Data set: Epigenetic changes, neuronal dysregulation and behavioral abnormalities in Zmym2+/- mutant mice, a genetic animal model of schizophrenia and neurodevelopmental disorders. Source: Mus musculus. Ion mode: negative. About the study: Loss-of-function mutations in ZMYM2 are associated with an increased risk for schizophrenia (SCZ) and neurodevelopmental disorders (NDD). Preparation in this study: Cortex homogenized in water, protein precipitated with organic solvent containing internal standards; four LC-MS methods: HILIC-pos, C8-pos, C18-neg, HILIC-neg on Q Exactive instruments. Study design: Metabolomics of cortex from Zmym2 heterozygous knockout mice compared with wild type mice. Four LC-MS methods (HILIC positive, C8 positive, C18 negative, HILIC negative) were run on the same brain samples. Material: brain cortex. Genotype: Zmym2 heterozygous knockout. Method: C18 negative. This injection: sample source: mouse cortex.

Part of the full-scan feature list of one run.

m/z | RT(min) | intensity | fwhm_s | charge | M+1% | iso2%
162.970 | 6.95 | 3.5e5 | 599 | - | - | -
87.925 | 6.95 | 5.9e5 | 2 | - | - | -
236.971 | 6.96 | 3.9e5 | 508 | - | - | -
196.976 | 6.96 | 2.8e6 | 631 | - | - | -
180.981 | 6.96 | 2.0e6 | 596 | - | - | -
109.004 | 6.96 | 1.0e6 | 2 | - | - | -
140.986 | 6.96 | 7.1e5 | 6 | - | - | -
98.956 | 6.96 | 6.5e5 | 4 | - | - | -
220.976 | 6.96 | 5.7e5 | 561 | - | - | -
117.019 | 6.96 | 4.3e5 | 22 | - | - | -
138.971 | 6.96 | 4.5e5 | 392 | - | - | -
152.986 | 6.97 | 4.4e5 | 598 | - | - | -
103.920 | 7.00 | 4.4e5 | 2 | - | - | -
150.970 | 7.00 | 3.1e5 | 20 | - | - | -
87.925 | 7.02 | 6.1e5 | 4 | - | - | -
112.986 | 7.02 | 1.3e6 | 31 | - | - | -
88.988 | 7.02 | 7.6e5 | 2 | - | - | -
98.956 | 7.02 | 7.3e5 | 3 | - | - | -
369.228 | 7.02 | 4.3e5 | 3 | 1 | 26 | -
146.962 | 7.03 | 3.3e5 | 2 | - | - | -
87.925 | 7.06 | 5.5e5 | 2 | - | - | -
140.986 | 7.08 | 6.8e5 | 5 | - | - | -
109.004 | 7.09 | 1.1e6 | 7 | - | - | -
122.976 | 7.09 | 1.0e6 | 8 | - | - | -
88.988 | 7.09 | 7.8e5 | 5 | - | - | -
98.956 | 7.09 | 6.8e5 | 6 | - | - | -
87.925 | 7.09 | 6.3e5 | 3 | - | - | -
129.976 | 7.09 | 5.1e5 | 15 | - | - | -
146.962 | 7.10 | 3.2e5 | 1 | - | - | -
140.986 | 7.12 | 6.3e5 | 2 | - | - | -
88.988 | 7.13 | 6.5e5 | 1 | - | - | -
146.962 | 7.13 | 3.1e5 | 3 | - | - | -
87.925 | 7.14 | 5.7e5 | 3 | - | - | -
88.988 | 7.15 | 7.0e5 | 2 | - | - | -
98.956 | 7.15 | 6.3e5 | 1 | - | - | -
103.920 | 7.15 | 4.9e5 | 12 | - | - | -
215.129 | 7.16 | 4.3e5 | 12 | 1 | 12 | -
109.004 | 7.18 | 9.4e5 | 1 | - | - | -
140.986 | 7.18 | 6.6e5 | 6 | - | - | -
98.956 | 7.19 | 6.5e5 | 3 | - | - | -
87.925 | 7.20 | 5.9e5 | 4 | - | - | -
146.962 | 7.20 | 3.4e5 | 3 | - | - | -
88.988 | 7.20 | 6.9e5 | 2 | - | - | -
109.004 | 7.22 | 1.1e6 | 3 | - | - | -
87.925 | 7.25 | 5.6e5 | 2 | - | - | -
405.010 | 7.30 | 7.9e5 | 32 | - | - | -
122.976 | 7.31 | 9.9e5 | 2 | - | - | -
87.925 | 7.31 | 6.1e5 | 13 | - | - | -
129.976 | 7.31 | 5.1e5 | 5 | - | - | -
103.920 | 7.31 | 4.7e5 | 21 | - | - | -
146.962 | 7.31 | 3.4e5 | 2 | - | - | -
109.004 | 7.32 | 1.3e6 | 6 | - | - | -
88.988 | 7.32 | 7.8e5 | 3 | - | - | -
140.986 | 7.32 | 6.9e5 | 5 | - | - | -
98.956 | 7.32 | 6.9e5 | 4 | - | - | -
187.905 | 7.32 | 6.2e5 | 559 | - | - | -
122.976 | 7.34 | 9.6e5 | 1 | - | - | -
140.986 | 7.35 | 6.5e5 | 5 | - | - | -
109.004 | 7.35 | 1.3e6 | 3 | - | - | -
191.946 | 7.35 | 7.5e5 | 545 | - | - | -
134.895 | 7.35 | 3.3e5 | 40 | - | - | -
88.988 | 7.36 | 7.1e5 | 1 | - | - | -
98.956 | 7.37 | 7.3e5 | 4 | - | - | -
369.228 | 7.37 | 4.9e5 | 4 | 1 | 22 | -
88.988 | 7.38 | 6.8e5 | 1 | - | - | -
89.024 | 7.39 | 1.6e6 | 21 | - | - | -
122.976 | 7.41 | 9.0e5 | 3 | - | - | -
88.988 | 7.41 | 7.0e5 | 3 | - | - | -
109.004 | 7.42 | 1.2e6 | 3 | - | - | -
146.962 | 7.42 | 3.2e5 | 3 | - | - | -
140.986 | 7.42 | 6.0e5 | 1 | - | - | -
150.970 | 7.42 | 3.2e5 | 75 | - | - | -
265.071 | 7.43 | 5.3e5 | 44 | - | - | -
109.004 | 7.46 | 1.2e6 | 2 | - | - | -
140.986 | 7.46 | 6.4e5 | 4 | - | - | -
117.019 | 7.47 | 4.1e5 | 31 | - | - | -
242.176 | 7.48 | 2.3e6 | 7 | 1 | 14 | -
109.004 | 7.51 | 1.2e6 | 3 | - | - | -
140.986 | 7.51 | 6.4e5 | 7 | - | - | -
87.925 | 7.51 | 5.6e5 | 2 | - | - | -
146.962 | 7.51 | 3.5e5 | 7 | - | - | -
122.976 | 7.52 | 9.3e5 | 3 | - | - | -
109.004 | 7.53 | 1.1e6 | 1 | - | - | -
109.004 | 7.56 | 1.2e6 | 2 | - | - | -
117.929 | 7.58 | 6.6e5 | 39 | - | - | -
122.976 | 7.59 | 9.4e5 | 2 | - | - | -
87.925 | 7.59 | 5.9e5 | 7 | - | - | -
146.962 | 7.61 | 3.2e5 | 4 | - | - | -
88.988 | 7.62 | 7.0e5 | 8 | - | - | -
231.894 | 7.64 | 8.2e5 | 560 | - | - | -
140.986 | 7.65 | 6.2e5 | 3 | - | - | -
109.004 | 7.65 | 1.2e6 | 7 | - | - | -
89.024 | 7.67 | 1.6e6 | 31 | - | - | -
87.925 | 7.67 | 5.9e5 | 9 | - | - | -
103.920 | 7.68 | 4.3e5 | 19 | - | - | -
146.962 | 7.68 | 3.1e5 | 2 | - | - | -
122.976 | 7.69 | 9.6e5 | 13 | - | - | -
109.004 | 7.70 | 1.2e6 | 2 | - | - | -
140.986 | 7.72 | 6.1e5 | 3 | - | - | -
88.988 | 7.73 | 6.5e5 | 1 | - | - | -
98.956 | 7.73 | 6.5e5 | 4 | - | - | -
140.986 | 7.74 | 5.9e5 | 1 | - | - | -
353.233 | 7.75 | 2.0e6 | 3 | 1 | 20 | 2
391.212 | 7.77 | 4.9e5 | 3 | 1 | 23 | -
140.986 | 7.77 | 6.2e5 | 3 | - | - | -
146.962 | 7.79 | 3.6e5 | 3 | - | - | -
109.004 | 7.80 | 1.4e6 | 5 | - | - | -
129.976 | 7.80 | 5.9e5 | 22 | - | - | -
117.019 | 7.80 | 4.5e5 | 32 | - | - | -
98.956 | 7.83 | 6.8e5 | 19 | - | - | -
122.976 | 7.83 | 9.8e5 | 3 | - | - | -
88.988 | 7.83 | 6.4e5 | 4 | - | - | -
112.986 | 7.84 | 1.3e6 | 57 | - | - | -
140.986 | 7.84 | 6.4e5 | 3 | - | - | -
146.962 | 7.84 | 3.4e5 | 4 | - | - | -
109.004 | 7.85 | 1.5e6 | 4 | - | - | -
87.925 | 7.85 | 6.5e5 | 7 | - | - | -
140.986 | 7.86 | 6.2e5 | 2 | - | - | -
140.986 | 7.89 | 5.8e5 | 6 | - | - | -
109.004 | 7.90 | 1.3e6 | 1 | - | - | -
122.976 | 7.90 | 9.5e5 | 2 | - | - | -
103.920 | 7.90 | 4.0e5 | 5 | - | - | -
88.988 | 7.90 | 6.5e5 | 4 | - | - | -
117.929 | 7.90 | 7.0e5 | 27 | - | - | -
129.976 | 7.93 | 4.3e5 | 1 | - | - | -
109.004 | 7.94 | 1.4e6 | 3 | - | - | -
122.976 | 7.94 | 9.2e5 | 3 | - | - | -
87.925 | 7.94 | 5.6e5 | 2 | - | - | -
146.962 | 7.94 | 3.3e5 | 5 | - | - | -
351.217 | 7.94 | 6.2e5 | 3 | 1 | 19 | -
122.976 | 7.97 | 9.1e5 | 2 | - | - | -
109.004 | 7.98 | 1.4e6 | 1 | - | - | -
140.986 | 7.98 | 6.4e5 | 2 | - | - | -
88.988 | 7.98 | 6.3e5 | 2 | - | - | -
188.912 | 7.98 | 3.6e5 | 511 | - | - | -
229.144 | 7.99 | 6.7e5 | 12 | - | - | -
122.976 | 8.00 | 9.6e5 | 2 | 1 | 3 | -
143.915 | 8.00 | 3.3e5 | 559 | - | - | -
87.925 | 8.00 | 5.6e5 | 5 | - | - | -
129.976 | 8.00 | 5.6e5 | 12 | - | - | -
88.988 | 8.01 | 6.3e5 | 1 | - | - | -
122.976 | 8.03 | 9.2e5 | 3 | - | - | -
109.004 | 8.05 | 1.4e6 | 1 | - | - | -
140.986 | 8.05 | 5.9e5 | 3 | - | - | -
88.988 | 8.07 | 6.0e5 | 5 | - | - | -
87.925 | 8.07 | 5.6e5 | 3 | - | - | -
109.004 | 8.08 | 1.6e6 | 3 | - | - | -
98.956 | 8.08 | 6.7e5 | 32 | - | - | -
140.986 | 8.08 | 6.2e5 | 1 | - | - | -
140.986 | 8.12 | 5.5e5 | 2 | - | - | -
88.988 | 8.12 | 5.9e5 | 2 | - | - | -
109.004 | 8.13 | 1.4e6 | 2 | - | - | -
129.976 | 8.15 | 4.7e5 | 1 | - | - | -
88.988 | 8.16 | 6.0e5 | 2 | - | - | -
315.196 | 8.17 | 1.6e6 | 3 | 1 | 21 | 3
109.004 | 8.17 | 1.3e6 | 2 | - | - | -
233.118 | 8.17 | 1.1e6 | 3 | 1 | 15 | -
189.128 | 8.17 | 3.9e5 | 3 | 1 | 15 | -
333.207 | 8.17 | 2.1e6 | 3 | 1 | 21 | 3
419.205 | 8.17 | 6.4e5 | 3 | 1 | 22 | -
140.986 | 8.17 | 5.5e5 | 6 | - | - | -
89.024 | 8.18 | 1.4e6 | 20 | - | - | -
88.988 | 8.18 | 6.5e5 | 5 | - | - | -
122.976 | 8.19 | 9.3e5 | 3 | - | - | -
87.925 | 8.20 | 5.7e5 | 47 | - | - | -
103.920 | 8.22 | 4.2e5 | 89 | - | - | -
146.962 | 8.24 | 3.2e5 | 3 | - | - | -
122.976 | 8.28 | 9.6e5 | 5 | - | - | -
122.976 | 8.30 | 8.7e5 | 1 | - | - | -
347.222 | 8.31 | 7.2e5 | 3 | 1 | 24 | -
122.976 | 8.31 | 8.9e5 | 3 | - | - | -
433.220 | 8.31 | 3.8e5 | 3 | 1 | 27 | -
215.165 | 8.32 | 7.0e5 | 11 | - | - | -
162.893 | 8.32 | 6.0e5 | 372 | - | - | -
109.004 | 8.33 | 1.5e6 | 10 | - | - | -
140.986 | 8.33 | 6.0e5 | 9 | - | - | -
146.962 | 8.33 | 3.2e5 | 3 | - | - | -
305.082 | 8.34 | 6.4e5 | 3 | 1 | 21 | -
109.004 | 8.36 | 1.4e6 | 2 | - | - | -
122.976 | 8.37 | 8.8e5 | 3 | - | - | -
88.988 | 8.39 | 5.3e5 | 2 | - | - | -
117.929 | 8.41 | 7.0e5 | 20 | - | - | -
88.988 | 8.41 | 6.4e5 | 7 | - | - | -
129.976 | 8.41 | 5.8e5 | 17 | - | - | -
117.019 | 8.41 | 3.8e5 | 16 | - | - | -
109.004 | 8.43 | 1.6e6 | 4 | - | - | -
140.986 | 8.43 | 5.2e5 | 2 | - | - | -
349.238 | 8.44 | 8.3e5 | 3 | 1 | 20 | -
235.134 | 8.44 | 5.9e5 | 3 | 1 | 14 | -
331.227 | 8.44 | 4.9e5 | 3 | 1 | 19 | -
435.236 | 8.44 | 6.7e5 | 3 | 1 | 21 | -
365.233 | 8.44 | 3.2e5 | 3 | 1 | 23 | -
385.092 | 8.45 | 2.6e6 | 5 | 1 | 20 | -
140.986 | 8.45 | 5.7e5 | 4 | - | - | -
109.004 | 8.46 | 1.6e6 | 2 | - | - | -
122.976 | 8.46 | 9.4e5 | 2 | - | - | -
160.892 | 8.49 | 4.1e5 | 365 | - | - | -
109.004 | 8.49 | 1.7e6 | 2 | - | - | -
122.976 | 8.49 | 9.4e5 | 1 | - | - | -
129.976 | 8.49 | 5.4e5 | 7 | - | - | -
150.963 | 8.50 | 3.5e5 | 260 | - | - | -
122.976 | 8.51 | 9.2e5 | 5 | - | - | -
146.962 | 8.52 | 3.1e5 | 2 | - | - | -
140.986 | 8.53 | 5.2e5 | 2 | - | - | -
89.024 | 8.55 | 1.4e6 | 7 | - | - | -
117.929 | 8.56 | 6.9e5 | 7 | - | - | -
140.986 | 8.58 | 5.1e5 | 2 | - | - | -
88.988 | 8.59 | 6.3e5 | 4 | - | - | -
109.004 | 8.60 | 1.6e6 | 6 | - | - | -
117.929 | 8.62 | 6.9e5 | 3 | - | - | -
140.986 | 8.62 | 5.3e5 | 5 | - | - | -
315.181 | 8.63 | 1.3e6 | 5 | 1 | 16 | 3
387.286 | 8.63 | 7.3e5 | 3 | 1 | 20 | -
109.004 | 8.64 | 1.7e6 | 3 | - | - | -
89.024 | 8.64 | 1.4e6 | 4 | - | - | -
98.956 | 8.64 | 5.6e5 | 4 | - | - | -
88.988 | 8.67 | 5.7e5 | 1 | - | - | -
112.986 | 8.67 | 1.2e6 | 5 | - | - | -
122.976 | 8.69 | 8.5e5 | 2 | - | - | -
88.988 | 8.69 | 5.6e5 | 1 | - | - | -
89.024 | 8.70 | 1.4e6 | 12 | - | - | -
281.142 | 8.70 | 1.1e6 | 4 | - | - | -
88.988 | 8.71 | 4.9e5 | 1 | - | - | -
243.160 | 8.73 | 2.0e6 | 5 | 1 | 15 | -
122.976 | 8.73 | 9.5e5 | 3 | 1 | 2 | -
88.988 | 8.75 | 5.5e5 | 2 | - | - | -
146.962 | 8.75 | 3.2e5 | 2 | - | - | -
98.956 | 8.76 | 5.9e5 | 21 | - | - | -
140.986 | 8.76 | 5.1e5 | 6 | - | - | -
122.976 | 8.81 | 9.1e5 | 5 | - | - | -
140.986 | 8.81 | 5.5e5 | 2 | - | - | -
109.004 | 8.81 | 1.8e6 | 8 | - | - | -
481.041 | 8.81 | 8.5e5 | 3 | 1 | 26 | 8
122.976 | 8.86 | 8.4e5 | 2 | - | - | -
213.078 | 8.89 | 6.1e5 | 762 | 1 | 5 | -
114.934 | 8.89 | 3.5e5 | 209 | - | - | -
270.207 | 8.89 | 5.7e5 | 3 | 1 | 15 | -
159.894 | 8.89 | 3.9e5 | 323 | - | - | -
89.024 | 8.90 | 1.3e6 | 10 | - | - | -
122.976 | 8.91 | 9.5e5 | 5 | - | - | -
87.925 | 8.91 | 5.1e5 | 43 | - | - | -
88.988 | 8.91 | 5.1e5 | 5 | - | - | -
140.986 | 8.92 | 5.3e5 | 2 | - | - | -
281.142 | 8.94 | 1.0e6 | 5 | 1 | 15 | -
117.019 | 8.94 | 4.1e5 | 189 | - | - | -
112.986 | 8.96 | 1.3e6 | 28 | - | - | -
118.918 | 8.96 | 8.6e5 | 56 | - | - | -
129.976 | 8.96 | 5.8e5 | 60 | - | - | -
140.986 | 8.96 | 5.1e5 | 3 | - | - | -
122.976 | 8.99 | 8.9e5 | 1 | - | - | -
140.986 | 9.00 | 5.0e5 | 1 | - | - | -
122.976 | 9.01 | 8.8e5 | 1 | - | - | -
88.988 | 9.01 | 5.2e5 | 2 | - | - | -
140.986 | 9.02 | 5.0e5 | 3 | - | - | -
89.024 | 9.07 | 1.3e6 | 3 | - | - | -
229.181 | 9.07 | 5.4e5 | 5 | 1 | 16 | -
122.976 | 9.10 | 9.0e5 | 3 | - | - | -
88.988 | 9.10 | 5.0e5 | 4 | - | - | -
140.986 | 9.10 | 5.1e5 | 3 | - | - | -
325.202 | 9.11 | 1.3e6 | 3 | 1 | 18 | 2
117.929 | 9.11 | 7.8e5 | 30 | - | - | -
89.024 | 9.15 | 1.4e6 | 12 | - | - | -
281.142 | 9.15 | 7.9e5 | 5 | 1 | 14 | 7
88.988 | 9.15 | 5.3e5 | 4 | - | - | -
140.986 | 9.15 | 4.9e5 | 2 | - | - | -
112.986 | 9.18 | 1.1e6 | 2 | - | - | -
118.918 | 9.18 | 1.0e6 | 9 | - | - | -
140.986 | 9.19 | 4.5e5 | 2 | - | - | -
140.986 | 9.20 | 4.6e5 | 1 | - | - | -
117.929 | 9.21 | 7.4e5 | 4 | - | - | -
112.986 | 9.22 | 1.2e6 | 17 | - | - | -
122.976 | 9.22 | 9.5e5 | 3 | - | - | -
140.986 | 9.22 | 5.1e5 | 2 | - | - | -
140.986 | 9.26 | 5.0e5 | 6 | - | - | -
88.988 | 9.27 | 5.1e5 | 7 | - | - | -
525.137 | 9.27 | 3.1e5 | 3 | 1 | 27 | -
122.976 | 9.29 | 9.2e5 | 5 | - | - | -
329.197 | 9.30 | 3.1e5 | 3 | 1 | 18 | -
236.105 | 9.34 | 4.0e5 | 5 | 1 | 12 | -
293.176 | 9.34 | 1.5e6 | 5 | 1 | 20 | 2
140.986 | 9.36 | 4.6e5 | 2 | - | - | -
122.976 | 9.36 | 9.4e5 | 6 | - | - | -
88.988 | 9.36 | 5.1e5 | 7 | - | - | -
117.929 | 9.37 | 8.4e5 | 10 | - | - | -
140.986 | 9.38 | 4.9e5 | 4 | - | - | -
122.000 | 9.38 | 3.7e5 | 92 | - | - | -
281.142 | 9.41 | 7.4e5 | 5 | 1 | 14 | 5
117.929 | 9.42 | 8.1e5 | 3 | - | - | -
122.976 | 9.42 | 9.0e5 | 2 | 1 | 2 | -
114.934 | 9.43 | 3.7e5 | 25 | - | - | -
257.176 | 9.44 | 2.0e6 | 3 | 1 | 16 | -
122.976 | 9.46 | 9.1e5 | 1 | - | - | -
109.004 | 9.47 | 2.2e6 | 40 | - | - | -
117.929 | 9.47 | 8.8e5 | 5 | - | - | -
140.986 | 9.52 | 4.7e5 | 6 | - | - | -
122.976 | 9.54 | 9.3e5 | 5 | - | - | -
89.024 | 9.55 | 1.2e6 | 4 | - | - | -
109.004 | 9.55 | 2.0e6 | 6 | - | - | -
114.934 | 9.56 | 4.2e5 | 9 | - | - | -
329.197 | 9.57 | 3.7e5 | 3 | 1 | 17 | -
129.976 | 9.58 | 5.0e5 | 2 | - | - | -
140.986 | 9.58 | 4.9e5 | 2 | - | - | -
112.986 | 9.60 | 1.2e6 | 6 | - | - | -
117.929 | 9.60 | 9.1e5 | 5 | - | - | -
87.925 | 9.60 | 4.5e5 | 15 | - | - | -
156.895 | 9.60 | 3.6e5 | 347 | - | - | -
309.170 | 9.60 | 1.4e6 | 7 | - | - | -
89.024 | 9.60 | 1.2e6 | 6 | - | - | -
129.976 | 9.60 | 5.9e5 | 5 | - | - | -
122.976 | 9.62 | 8.6e5 | 2 | - | - | -
117.929 | 9.63 | 9.3e5 | 3 | - | - | -
109.004 | 9.68 | 2.4e6 | 6 | - | - | -
122.976 | 9.68 | 9.1e5 | 3 | - | - | -
129.976 | 9.68 | 5.6e5 | 2 | - | - | -
140.986 | 9.68 | 4.8e5 | 5 | - | - | -
117.929 | 9.69 | 9.8e5 | 2 | - | - | -
329.212 | 9.72 | 7.5e5 | 3 | 1 | 21 | -
189.128 | 9.72 | 4.3e5 | 3 | 1 | 16 | -
415.210 | 9.72 | 4.1e5 | 3 | 1 | 24 | -
233.118 | 9.72 | 4.8e5 | 3 | 1 | 15 | -
224.165 | 9.73 | 4.2e5 | 3 | 1 | 13 | -
114.934 | 9.74 | 4.3e5 | 8 | - | - | -
243.899 | 9.78 | 1.0e6 | 122 | - | - | -
281.142 | 9.78 | 8.1e5 | 5 | - | - | -
118.918 | 9.78 | 1.5e6 | 37 | - | - | -
117.929 | 9.78 | 1.1e6 | 7 | - | - | -
122.976 | 9.78 | 9.5e5 | 5 | - | - | -
129.976 | 9.78 | 5.7e5 | 10 | - | - | -
140.986 | 9.78 | 4.8e5 | 5 | - | - | -
122.000 | 9.78 | 4.2e5 | 20 | - | - | -
150.963 | 9.78 | 3.3e5 | 90 | - | - | -
299.186 | 9.78 | 3.1e5 | 25 | - | - | -
114.934 | 9.80 | 4.9e5 | 5 | - | - | -
243.196 | 9.83 | 2.3e6 | 3 | 1 | 15 | -
140.986 | 9.83 | 4.7e5 | 6 | - | - | -
87.925 | 9.84 | 4.0e5 | 6 | - | - | -
114.934 | 9.85 | 4.6e5 | 2 | - | - | -
195.139 | 9.85 | 5.3e5 | 7 | 1 | 13 | -
239.129 | 9.85 | 5.9e5 | 8 | 1 | 15 | -
89.024 | 9.88 | 1.2e6 | 4 | - | - | -
117.929 | 9.88 | 1.1e6 | 3 | - | - | -
287.222 | 9.89 | 3.8e5 | 3 | 1 | 23 | -
117.929 | 9.92 | 1.1e6 | 3 | - | - | -
140.986 | 9.92 | 4.3e5 | 3 | - | - | -
114.934 | 9.92 | 5.3e5 | 4 | - | - | -
343.212 | 9.95 | 1.4e6 | 3 | 1 | 18 | 3
129.976 | 9.95 | 5.8e5 | 15 | - | - | -
114.934 | 9.95 | 4.9e5 | 3 | - | - | -
140.986 | 9.95 | 4.6e5 | 5 | - | - | -
122.976 | 9.96 | 8.7e5 | 2 | - | - | -
122.000 | 9.96 | 3.9e5 | 3 | - | - | -
87.925 | 9.96 | 3.7e5 | 4 | - | - | -
117.929 | 9.96 | 1.1e6 | 2 | - | - | -
415.317 | 9.98 | 4.6e5 | 3 | 1 | 25 | -
245.894 | 9.99 | 3.6e5 | 130 | - | - | -
121.999 | 10.01 | 4.0e5 | 2 | - | - | -
122.976 | 10.03 | 9.4e5 | 1 | 1 | 3 | -
122.000 | 10.03 | 4.0e5 | 1 | - | - | -
87.925 | 10.03 | 3.9e5 | 8 | - | - | -
114.934 | 10.05 | 5.8e5 | 5 | - | - | -
117.929 | 10.05 | 1.3e6 | 5 | - | - | -
121.999 | 10.05 | 4.2e5 | 4 | - | - | -
122.976 | 10.06 | 8.9e5 | 2 | - | - | -
89.024 | 10.06 | 1.1e6 | 12 | - | - | -
118.918 | 10.07 | 1.5e6 | 16 | - | - | -
117.929 | 10.07 | 1.3e6 | 2 | - | - | -
194.082 | 10.08 | 2.2e6 | 6 | - | - | -
114.934 | 10.08 | 6.0e5 | 2 | - | - | -
241.181 | 10.10 | 3.6e5 | 4 | 1 | 16 | -
140.986 | 10.11 | 4.1e5 | 3 | - | - | -
122.976 | 10.11 | 8.8e5 | 2 | - | - | -
114.934 | 10.11 | 5.8e5 | 2 | - | - | -
122.000 | 10.12 | 4.5e5 | 5 | - | - | -
271.191 | 10.14 | 2.1e6 | 3 | 1 | 15 | 2
122.976 | 10.14 | 9.3e5 | 2 | - | - | -
140.986 | 10.14 | 4.3e5 | 2 | - | - | -
129.976 | 10.18 | 5.5e5 | 2 | - | - | -
114.934 | 10.18 | 6.1e5 | 4 | - | - | -
118.927 | 10.18 | 3.1e5 | 42 | - | - | -
122.976 | 10.19 | 8.9e5 | 3 | - | - | -
140.986 | 10.19 | 4.5e5 | 3 | - | - | -
215.165 | 10.19 | 3.4e5 | 4 | 1 | 17 | -
89.024 | 10.19 | 1.1e6 | 6 | - | - | -
281.142 | 10.20 | 7.7e5 | 6 | 1 | 14 | -
188.971 | 10.22 | 7.0e5 | 298 | - | - | -
114.934 | 10.22 | 6.3e5 | 1 | - | - | -
129.976 | 10.22 | 5.0e5 | 3 | - | - | -
512.298 | 10.22 | 1.0e6 | 3 | 1 | 25 | 5
109.004 | 10.24 | 2.7e6 | 37 | - | - | -
117.929 | 10.24 | 1.5e6 | 12 | - | - | -
121.999 | 10.24 | 4.5e5 | 4 | - | - | -
140.986 | 10.26 | 4.2e5 | 5 | - | - | -
393.249 | 10.26 | 3.7e5 | 3 | 1 | 23 | -
122.976 | 10.30 | 8.8e5 | 2 | - | - | -
122.000 | 10.30 | 4.3e5 | 2 | - | - | -
266.103 | 10.31 | 1.1e6 | 4 | 1 | 14 | -
117.929 | 10.33 | 1.6e6 | 4 | - | - | -
140.986 | 10.35 | 3.7e5 | 2 | - | - | -
122.976 | 10.35 | 9.4e5 | 4 | - | - | -
121.999 | 10.35 | 4.5e5 | 5 | - | - | -
